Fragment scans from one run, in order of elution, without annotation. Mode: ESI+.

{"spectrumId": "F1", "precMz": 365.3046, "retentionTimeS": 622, "m_z": [363.2896, 365.3047], "ab": [32, 100]}

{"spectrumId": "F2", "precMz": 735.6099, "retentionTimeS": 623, "m_z": [184.0757, 185.0834, 363.2889, 364.2948, 365.3033, 366.3087, 379.2821, 380.2925, 392.3152, 393.2989, 394.3038, 395.2829, 732.4719, 732.5515], "ab": [69, 4, 23, 9, 80, 7, 17, 6, 4, 100, 24, 6, 4, 5]}

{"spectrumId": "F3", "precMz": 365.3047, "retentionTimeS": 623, "m_z": [363.2887, 365.3045], "ab": [80, 100]}

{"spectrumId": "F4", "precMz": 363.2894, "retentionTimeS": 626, "m_z": [361.2712, 363.2889], "ab": [1, 100]}

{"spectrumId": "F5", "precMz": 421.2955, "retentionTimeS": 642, "m_z": [85.0989, 124.9712, 149.1186, 315.3097, 341.3075, 350.1832, 367.1933, 374.3146, 381.3008, 382.3035, 389.7994, 419.2962, 419.3415, 421.2955], "ab": [3, 3, 3, 2, 4, 3, 2, 3, 4, 3, 3, 3, 4, 100]}

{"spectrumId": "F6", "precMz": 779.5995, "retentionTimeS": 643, "m_z": [184.0743, 381.3004, 421.2944, 422.2972, 423.3452], "ab": [10, 14, 100, 29, 11]}

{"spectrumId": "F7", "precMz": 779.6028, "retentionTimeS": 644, "m_z": [184.0757, 381.3008, 382.3034, 421.2938, 422.2978, 423.3494], "ab": [8, 12, 4, 100, 25, 6]}

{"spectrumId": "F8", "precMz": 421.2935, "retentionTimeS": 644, "m_z": [183.0443, 205.1575, 263.0728, 268.1788, 341.3071, 347.0040, 353.0854, 355.8170, 360.1871, 362.8249, 368.3284, 380.2060, 381.2885, 421.2920], "ab": [7, 6, 5, 8, 8, 4, 4, 3, 8, 7, 5, 5, 7, 100]}

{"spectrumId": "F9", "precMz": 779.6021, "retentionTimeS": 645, "m_z": [184.0748, 381.2993, 421.2943, 422.2952, 423.2970, 423.3405, 599.5033, 775.5762, 777.5200], "ab": [11, 18, 100, 22, 8, 6, 4, 3, 4]}

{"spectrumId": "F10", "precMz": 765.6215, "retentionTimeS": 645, "m_z": [146.9824, 184.0742, 185.0785, 381.2998, 382.3015, 407.3147, 408.3176, 409.3221, 762.6039], "ab": [4, 19, 3, 27, 6, 100, 23, 3, 8]}

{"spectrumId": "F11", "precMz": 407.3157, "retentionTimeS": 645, "m_z": [107.0855, 121.0177, 166.1596, 206.1997, 208.9949, 241.0728, 255.2067, 301.1740, 339.2479, 350.0813, 360.1498, 363.1843, 387.7772, 407.3149], "ab": [4, 3, 3, 3, 5, 3, 3, 3, 4, 3, 3, 3, 3, 100]}

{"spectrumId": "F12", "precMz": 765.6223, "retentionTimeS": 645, "m_z": [184.0751, 381.3003, 382.3031, 407.3155, 408.3179, 409.3185, 762.5988], "ab": [19, 28, 6, 100, 16, 4, 4]}

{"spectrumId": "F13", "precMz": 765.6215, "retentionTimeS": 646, "m_z": [184.0742, 381.2995, 382.3049, 407.3149, 408.3174, 409.3124, 762.5937], "ab": [15, 30, 7, 100, 22, 3, 5]}

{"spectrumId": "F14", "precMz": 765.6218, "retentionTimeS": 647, "m_z": [101.0704, 184.0756, 185.0787, 381.2995, 382.3076, 407.3159, 408.3213, 409.3100, 709.5199, 761.5894, 762.5955, 763.5944], "ab": [4, 32, 9, 30, 7, 100, 25, 4, 4, 3, 9, 5]}

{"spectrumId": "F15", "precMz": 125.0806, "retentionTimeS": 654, "m_z": [84.9616, 116.9769, 125.0834], "ab": [12, 11, 100]}

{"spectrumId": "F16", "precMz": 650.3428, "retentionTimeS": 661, "m_z": [109.0274, 138.0551, 186.0783, 202.9889, 204.0859, 264.2713, 279.0038, 280.9904, 366.1416, 382.0361, 630.6207, 647.4848, 648.8379, 650.3423], "ab": [13, 24, 12, 15, 18, 20, 25, 13, 68, 12, 11, 15, 19, 100]}

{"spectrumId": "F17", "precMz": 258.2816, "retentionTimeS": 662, "m_z": [85.1004, 137.1310, 147.9665, 162.0883, 173.1488, 174.0083, 178.0944, 203.0931, 240.0864, 256.2641, 258.2815], "ab": [30, 8, 6, 10, 8, 4, 9, 7, 8, 19, 100]}

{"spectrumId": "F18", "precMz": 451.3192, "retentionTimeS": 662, "m_z": [97.1056, 153.1618, 155.0119, 183.0454, 184.2190, 201.0515, 307.2945, 325.3137, 361.2767, 413.2642, 415.3658, 449.2876, 449.3717, 451.3232], "ab": [14, 10, 71, 100, 9, 9, 9, 15, 13, 15, 16, 14, 12, 36]}

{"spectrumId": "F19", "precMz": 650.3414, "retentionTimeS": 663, "m_z": [138.0572, 186.0804, 204.0854, 264.2742, 265.2743, 297.0117, 366.1469, 367.1518, 381.0538, 630.6137, 631.6305, 647.4459, 648.4575, 650.3374], "ab": [60, 57, 39, 54, 35, 27, 98, 24, 27, 29, 27, 38, 45, 100]}

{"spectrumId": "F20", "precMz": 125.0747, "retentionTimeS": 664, "m_z": [78.0319, 80.0496, 84.0436, 107.0591, 115.9675, 116.9719], "ab": [56, 32, 58, 45, 29, 100]}

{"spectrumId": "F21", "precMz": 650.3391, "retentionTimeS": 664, "m_z": [144.0699, 186.0839, 213.9982, 252.2710, 260.0119, 264.2690, 328.2355, 366.1398, 631.5095, 647.3517, 647.3949, 647.4571, 648.4620, 650.3361], "ab": [25, 49, 23, 23, 28, 100, 28, 100, 24, 29, 20, 49, 76, 78]}

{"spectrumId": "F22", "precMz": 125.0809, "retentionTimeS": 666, "m_z": [78.0325, 79.0417, 80.0480, 84.0459, 112.9539, 115.9462, 116.9745, 117.9572, 122.0219, 125.0801], "ab": [7, 8, 10, 9, 6, 9, 12, 8, 8, 100]}

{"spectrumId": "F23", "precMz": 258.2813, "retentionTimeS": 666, "m_z": [89.8819, 119.9531, 126.0334, 135.0918, 199.0787, 212.1135, 240.2686, 256.2614, 258.2800], "ab": [7, 7, 8, 9, 8, 7, 4, 12, 100]}

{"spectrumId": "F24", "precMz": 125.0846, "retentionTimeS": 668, "m_z": [78.0307], "ab": [100]}

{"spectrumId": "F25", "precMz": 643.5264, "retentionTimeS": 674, "m_z": [138.0610, 264.2713, 361.2785, 367.0074, 378.4533, 405.3640, 493.3511, 581.2973, 631.9333, 640.5429, 640.6208, 641.4760, 641.5392, 643.5276], "ab": [2, 2, 6, 2, 2, 2, 2, 2, 2, 7, 2, 6, 5, 100]}

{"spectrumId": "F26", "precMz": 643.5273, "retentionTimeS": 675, "m_z": [134.0911, 144.0793, 264.2732, 279.2357, 329.2468, 346.2080, 624.4600, 640.4586, 640.5309, 641.4230, 641.4746, 641.5425, 641.6196, 643.5285], "ab": [3, 5, 2, 3, 2, 2, 2, 2, 6, 5, 8, 11, 2, 100]}

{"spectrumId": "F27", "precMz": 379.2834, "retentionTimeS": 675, "m_z": [133.0869, 200.1295, 223.1144, 265.2584, 278.2237, 282.9706, 290.8524, 324.3654, 363.3390, 377.2260, 377.2648, 377.3092, 379.2831], "ab": [4, 3, 4, 2, 2, 2, 2, 3, 4, 10, 51, 5, 100]}

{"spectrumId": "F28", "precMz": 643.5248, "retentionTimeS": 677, "m_z": [159.1179, 318.2188, 337.2818, 339.2838, 364.1779, 429.7849, 438.3239, 487.4889, 639.5377, 640.5354, 641.3624, 641.4706, 641.5429, 643.5284], "ab": [2, 2, 3, 3, 2, 2, 2, 2, 3, 9, 2, 11, 9, 100]}

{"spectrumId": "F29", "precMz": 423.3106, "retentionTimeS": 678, "m_z": [81.0632, 107.0857, 116.9829, 142.0154, 145.0223, 174.9818, 189.0040, 220.1006, 341.2124, 359.2063, 378.2285, 395.2294, 400.2372, 423.3088], "ab": [4, 5, 5, 4, 4, 8, 5, 5, 4, 4, 5, 12, 9, 100]}

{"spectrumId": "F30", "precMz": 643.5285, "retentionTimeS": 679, "m_z": [140.0707, 339.2999, 402.3186, 446.7620, 569.4138, 622.2369, 628.2990, 639.5433, 640.4499, 640.5389, 641.4294, 641.4769, 641.5470, 643.5275], "ab": [2, 3, 2, 2, 2, 2, 2, 2, 4, 15, 5, 9, 15, 100]}

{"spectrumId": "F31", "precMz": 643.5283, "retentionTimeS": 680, "m_z": [149.1387, 185.0883, 207.0889, 264.1769, 581.3945, 627.4674, 639.5286, 640.4656, 640.5422, 640.9376, 641.4279, 641.4766, 641.5372, 643.5291], "ab": [2, 2, 2, 2, 3, 2, 4, 4, 6, 2, 4, 13, 8, 100]}

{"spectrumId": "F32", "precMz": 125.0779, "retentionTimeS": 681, "m_z": [84.0531, 117.9596, 125.0746], "ab": [5, 9, 100]}

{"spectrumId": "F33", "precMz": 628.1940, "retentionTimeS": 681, "m_z": [223.0652, 224.0645, 225.0451, 267.0006, 281.0518, 285.0095, 299.0655, 355.0741, 356.0715, 357.0703, 371.1027, 372.1059, 373.1046, 445.1226], "ab": [44, 11, 42, 12, 13, 12, 51, 58, 22, 12, 100, 21, 18, 19]}

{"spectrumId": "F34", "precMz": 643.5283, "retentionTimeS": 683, "m_z": [179.0383, 260.0241, 264.2695, 278.2223, 347.2196, 489.3207, 573.3607, 627.9285, 640.0394, 640.4478, 640.5370, 641.4785, 641.5482, 643.5264], "ab": [2, 2, 2, 2, 2, 2, 2, 3, 3, 5, 14, 11, 23, 100]}

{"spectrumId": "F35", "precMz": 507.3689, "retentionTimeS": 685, "m_z": [83.0873, 88.0406, 123.1181, 155.0106, 242.1245, 284.1040, 308.0084, 339.2931, 432.2100, 504.5267, 505.3411, 505.4263, 505.5295, 507.3626], "ab": [7, 4, 4, 3, 3, 4, 4, 4, 3, 6, 4, 6, 3, 100]}

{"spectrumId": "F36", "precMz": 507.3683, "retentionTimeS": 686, "m_z": [80.9498, 144.0555, 147.0459, 163.0774, 256.2675, 284.2983, 351.3921, 433.1107, 492.5453, 504.9942, 505.3451, 505.3853, 505.5301, 507.3664], "ab": [8, 5, 5, 4, 4, 4, 4, 5, 4, 4, 4, 5, 7, 100]}

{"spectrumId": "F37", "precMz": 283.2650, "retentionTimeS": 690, "m_z": [97.0650, 97.1086, 139.1066, 139.1502, 183.1182, 187.1208, 193.0738, 220.9869, 237.2238, 258.8733, 261.8988, 265.2144, 265.2610, 283.2684], "ab": [61, 75, 39, 59, 55, 59, 57, 43, 67, 49, 88, 47, 55, 100]}

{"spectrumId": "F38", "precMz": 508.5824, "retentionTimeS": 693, "m_z": [181.0131, 181.0494, 201.1590, 254.2865, 258.2822, 314.1644, 367.3223, 398.1554, 432.1578, 455.8376, 503.8388, 506.3450, 506.4268, 508.5801], "ab": [3, 3, 3, 7, 3, 5, 3, 3, 3, 3, 3, 4, 3, 100]}

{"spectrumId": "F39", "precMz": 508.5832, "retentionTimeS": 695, "m_z": [81.0695, 137.0411, 142.9300, 209.1820, 254.2870, 256.2718, 257.2739, 270.3038, 284.3176, 293.1704, 386.2603, 471.9112, 506.5259, 508.5837], "ab": [4, 3, 3, 3, 3, 5, 3, 3, 3, 3, 3, 3, 3, 100]}

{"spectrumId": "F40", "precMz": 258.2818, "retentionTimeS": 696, "m_z": [83.0851, 85.1011, 138.9550, 147.0711, 151.0237, 157.0169, 197.0921, 215.1465, 215.9593, 222.8845, 241.0177, 241.1014, 251.9116, 258.2791], "ab": [11, 9, 8, 12, 9, 13, 10, 11, 8, 10, 9, 26, 7, 100]}

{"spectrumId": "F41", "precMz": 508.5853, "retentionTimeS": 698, "m_z": [139.0216, 256.3033, 257.2650, 269.9686, 305.2540, 336.8440, 364.7260, 441.1773, 463.6864, 488.2535, 505.4319, 506.3042, 506.4727, 508.5810], "ab": [3, 6, 2, 2, 3, 2, 3, 4, 3, 2, 5, 2, 3, 100]}

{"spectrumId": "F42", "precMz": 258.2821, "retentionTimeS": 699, "m_z": [79.0526, 129.1003, 159.0823, 170.9540, 192.0445, 208.0254, 217.0553, 242.1047, 251.9107, 258.2823], "ab": [8, 9, 6, 7, 8, 9, 10, 6, 6, 100]}

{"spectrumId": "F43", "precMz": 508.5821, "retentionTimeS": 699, "m_z": [95.0886, 137.0575, 181.0904, 183.0359, 254.0796, 284.2409, 284.2937, 284.3289, 285.3019, 287.1950, 325.3238, 379.2545, 506.5320, 508.5818], "ab": [3, 3, 3, 3, 4, 3, 3, 4, 3, 3, 3, 3, 3, 100]}

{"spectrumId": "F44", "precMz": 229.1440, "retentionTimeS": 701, "m_z": [138.9209, 164.1314, 189.1187, 201.1048, 229.1405], "ab": [9, 7, 6, 7, 100]}

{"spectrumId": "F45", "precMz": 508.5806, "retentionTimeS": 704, "m_z": [142.9401, 256.2630, 258.3121, 282.3133, 284.2965, 369.3721, 459.3590, 474.6920, 497.0574, 506.2931, 506.3430, 506.3817, 506.4232, 508.5788], "ab": [5, 4, 4, 3, 5, 3, 4, 3, 4, 4, 4, 3, 4, 100]}

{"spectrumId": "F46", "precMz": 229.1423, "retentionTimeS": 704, "m_z": [86.0933, 112.0518, 126.0902, 148.0915, 149.0719, 186.9819, 188.1241, 200.1272, 229.1437], "ab": [5, 6, 8, 10, 5, 7, 7, 8, 100]}

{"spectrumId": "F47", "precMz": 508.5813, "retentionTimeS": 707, "m_z": [123.1170, 142.0250, 142.9405, 169.0993, 256.2663, 256.2956, 257.2732, 258.2330, 331.2700, 415.3293, 453.3420, 488.3911, 493.8067, 508.5791], "ab": [4, 3, 3, 3, 8, 4, 2, 2, 2, 2, 2, 2, 2, 100]}

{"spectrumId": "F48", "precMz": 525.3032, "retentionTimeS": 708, "m_z": [101.0594, 150.9327, 198.0648, 202.1040, 282.2823, 284.2998, 411.1580, 468.2317, 470.2451, 481.2697, 522.5630, 522.5991, 523.6049, 525.3006], "ab": [5, 7, 5, 4, 5, 6, 8, 7, 11, 5, 23, 33, 34, 100]}

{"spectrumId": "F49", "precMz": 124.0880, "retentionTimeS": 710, "m_z": [78.0343, 124.0879], "ab": [2, 100]}

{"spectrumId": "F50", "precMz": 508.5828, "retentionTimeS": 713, "m_z": [80.0486, 142.9399, 145.1036, 148.1198, 179.1059, 258.2756, 284.2997, 284.3302, 291.0710, 359.2755, 463.3792, 488.3787, 489.4226, 508.5832], "ab": [2, 22, 2, 2, 2, 2, 4, 2, 2, 2, 3, 2, 2, 100]}

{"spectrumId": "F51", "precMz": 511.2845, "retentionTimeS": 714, "m_z": [142.9405, 160.9538, 239.9657, 254.2835, 256.2671, 256.3045, 284.2997, 364.2212, 493.5680, 508.5431, 508.5827, 509.4261, 509.5859, 511.2845], "ab": [35, 3, 4, 4, 6, 5, 5, 4, 6, 46, 100, 4, 48, 10]}

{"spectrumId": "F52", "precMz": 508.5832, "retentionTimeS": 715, "m_z": [101.0676, 130.1304, 137.1339, 142.9378, 144.9325, 181.0929, 195.0060, 213.0965, 256.2719, 258.2699, 274.2790, 463.3749, 491.2875, 508.5823], "ab": [3, 2, 4, 31, 2, 2, 3, 2, 2, 3, 2, 2, 2, 100]}

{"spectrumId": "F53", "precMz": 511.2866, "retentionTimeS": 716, "m_z": [97.1026, 142.9394, 185.0168, 256.2693, 283.2647, 284.3238, 400.9591, 490.8434, 508.4858, 508.5833, 509.4890, 509.5532, 509.5836, 511.2903], "ab": [4, 47, 3, 6, 4, 3, 4, 4, 5, 100, 4, 37, 54, 17]}

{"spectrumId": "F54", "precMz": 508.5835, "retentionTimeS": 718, "m_z": [142.9116, 142.9406, 160.9508, 251.2042, 256.2698, 256.2993, 282.3169, 431.1027, 459.4679, 461.4279, 463.3870, 490.3626, 506.3847, 508.5794], "ab": [3, 33, 10, 3, 5, 4, 4, 2, 2, 3, 4, 3, 3, 100]}

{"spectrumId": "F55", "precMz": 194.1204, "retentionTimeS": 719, "m_z": [135.0478, 135.0972, 137.0280, 138.9736, 167.1597, 184.9792, 191.1250, 194.1219], "ab": [47, 10, 9, 9, 5, 14, 7, 100]}

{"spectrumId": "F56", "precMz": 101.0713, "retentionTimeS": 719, "m_z": [89.0005, 101.0708], "ab": [7, 100]}

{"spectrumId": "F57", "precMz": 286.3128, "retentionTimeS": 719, "m_z": [85.1015, 153.0016, 173.0906, 175.0988, 192.8824, 198.1083, 231.8634, 240.1120, 240.9258, 245.8849, 267.2695, 268.1182, 281.9068, 286.3159], "ab": [12, 5, 5, 5, 8, 5, 6, 6, 5, 7, 5, 9, 5, 100]}

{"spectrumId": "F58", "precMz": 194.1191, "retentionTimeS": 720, "m_z": [98.0939, 135.0453, 169.0001, 194.1211], "ab": [6, 43, 9, 100]}

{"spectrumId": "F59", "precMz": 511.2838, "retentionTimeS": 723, "m_z": [142.9408, 144.9393, 210.0286, 256.2650, 283.2608, 314.2847, 508.3555, 508.5797, 509.2625, 509.3202, 509.5882, 511.2825], "ab": [36, 4, 3, 4, 6, 3, 3, 100, 4, 10, 53, 11]}

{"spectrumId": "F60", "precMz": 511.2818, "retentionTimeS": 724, "m_z": [142.9410, 144.9467, 160.9484, 206.1306, 254.2908, 256.2626, 319.2668, 405.2400, 505.9721, 508.5044, 508.5827, 509.3024, 509.5872, 511.2775], "ab": [49, 4, 5, 4, 5, 4, 4, 5, 4, 16, 100, 4, 45, 12]}

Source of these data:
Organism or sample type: Mus musculus
Instrument: maXis
Preparation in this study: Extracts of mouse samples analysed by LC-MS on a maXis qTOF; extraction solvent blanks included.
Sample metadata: genotype: Cd8a knockout; model: MUP-uPA
Data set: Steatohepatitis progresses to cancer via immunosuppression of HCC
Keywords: HCC, NAFLD, NASH
